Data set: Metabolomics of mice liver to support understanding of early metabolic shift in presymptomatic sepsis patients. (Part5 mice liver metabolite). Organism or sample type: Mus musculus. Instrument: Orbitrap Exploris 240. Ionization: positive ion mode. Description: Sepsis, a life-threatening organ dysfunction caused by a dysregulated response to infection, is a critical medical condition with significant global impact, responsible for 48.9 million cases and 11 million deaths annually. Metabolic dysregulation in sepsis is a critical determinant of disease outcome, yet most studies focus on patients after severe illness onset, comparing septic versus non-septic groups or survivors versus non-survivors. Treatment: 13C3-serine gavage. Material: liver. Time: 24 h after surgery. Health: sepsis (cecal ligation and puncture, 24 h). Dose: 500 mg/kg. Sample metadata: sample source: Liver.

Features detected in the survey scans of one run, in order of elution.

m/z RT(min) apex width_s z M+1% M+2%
208.133 6.05 1.2e5 7 - - -
553.801 6.05 1.2e5 3 - - -
410.227 6.06 1.1e6 3 2 37 -
581.844 6.06 5.5e5 3 2 62 -
771.154 6.06 3.3e5 3 2 57 -
502.786 6.06 2.7e5 3 - - -
770.903 6.06 2.5e5 3 2 116 -
736.400 6.06 1.7e5 3 - - -
538.213 6.06 1.6e5 4 - - -
347.145 6.06 1.3e5 3 - - -
606.877 6.08 7.6e5 3 2 73 -
404.920 6.08 3.5e5 3 - - -
616.356 6.08 2.5e5 3 3 102 -
316.175 6.08 1.4e5 3 - - -
462.770 6.08 1.2e5 3 - - -
168.138 6.08 8.6e4 8 - - -
563.666 6.09 1.1e6 3 3 100 -
302.219 6.09 7.5e5 3 - - -
423.001 6.09 5.2e5 3 2 44 -
478.625 6.09 4.8e5 3 3 66 -
374.182 6.09 3.1e5 3 - - -
717.434 6.09 2.6e5 3 - - -
302.111 6.09 2.4e5 3 - - -
435.271 6.09 1.5e5 7 - - -
354.729 6.09 1.4e5 3 - - -
408.217 6.09 1.3e5 3 - - -
572.313 6.09 9.9e4 3 - - -
361.208 6.09 9.8e4 3 - - -
511.250 6.10 8.5e5 3 2 52 -
447.738 6.10 3.9e5 3 2 54 -
320.164 6.10 2.5e5 3 - - -
527.218 6.10 2.4e5 3 2 54 -
328.160 6.10 2.2e5 3 - - -
449.258 6.10 1.8e5 3 3 85 -
407.265 6.10 1.7e5 3 - - -
614.342 6.10 1.6e5 3 3 126 -
336.159 6.10 1.4e5 3 - - -
491.253 6.10 9.8e4 3 - - -
545.340 6.10 9.1e4 4 - - -
599.390 6.11 9.0e5 4 1 33 7
406.901 6.11 8.4e5 3 3 67 -
332.218 6.11 3.9e5 3 - - -
302.207 6.11 2.9e5 3 - - -
135.102 6.11 2.8e5 7 - - -
507.245 6.11 2.2e5 3 - - -
157.083 6.11 1.7e5 6 - - -
620.838 6.11 1.3e5 3 - - -
294.145 6.12 6.0e5 3 - - -
383.222 6.12 5.0e5 3 3 45 -
676.358 6.12 4.8e5 3 2 71 -
359.265 6.12 4.1e5 3 - - -
326.168 6.12 3.1e5 3 - - -
388.254 6.12 2.5e5 3 - - -
544.280 6.12 2.3e5 5 2 66 -
117.091 6.12 2.2e5 7 - - -
587.345 6.12 1.9e5 3 3 119 -
203.091 6.12 1.1e5 3 - - -
152.128 6.12 8.5e4 5 - - -
225.121 6.13 7.5e5 5 1 11 -
601.331 6.13 5.8e5 3 2 67 -
426.756 6.13 4.2e5 3 - - -
426.505 6.13 4.1e5 3 - - -
568.337 6.13 3.9e5 3 3 81 -
223.108 6.13 3.8e5 3 - - -
290.171 6.13 3.5e5 3 - - -
222.149 6.13 3.3e5 3 - - -
113.096 6.13 3.2e5 5 - - -
348.177 6.13 2.7e5 3 - - -
393.221 6.13 2.5e5 3 - - -
158.118 6.13 2.4e5 5 - - -
665.345 6.13 1.8e5 3 - - -
95.085 6.13 1.6e5 7 - - -
115.075 6.13 1.6e5 5 - - -
177.112 6.13 1.4e5 4 - - -
466.266 6.13 1.2e5 3 - - -
497.278 6.13 1.0e5 3 - - -
396.213 6.14 8.2e5 3 1 19 -
235.111 6.14 6.6e5 3 - - -
401.251 6.14 6.5e5 3 - - -
203.139 6.14 4.9e5 4 - - -
638.357 6.14 3.8e5 3 2 76 -
313.186 6.14 3.0e5 3 - - -
276.134 6.14 2.2e5 4 - - -
458.309 6.14 2.1e5 3 - - -
414.236 6.14 1.8e5 3 3 73 -
552.510 6.15 1.0e6 3 1 11 -
525.272 6.15 8.8e5 3 2 64 -
677.390 6.15 5.3e5 3 3 120 -
314.181 6.15 5.0e5 3 - - -
297.154 6.15 4.0e5 3 - - -
146.060 6.15 2.7e5 3 - - -
352.187 6.15 2.0e5 3 - - -
395.732 6.15 1.9e5 3 - - -
362.217 6.15 1.4e5 3 - - -
262.119 6.15 1.0e5 4 - - -
552.912 6.16 1.0e6 3 - - -
199.058 6.16 8.9e5 6 1 8 -
553.112 6.16 5.4e5 3 - - -
253.152 6.16 4.5e5 3 - - -
920.179 6.16 4.5e5 3 3 135 -
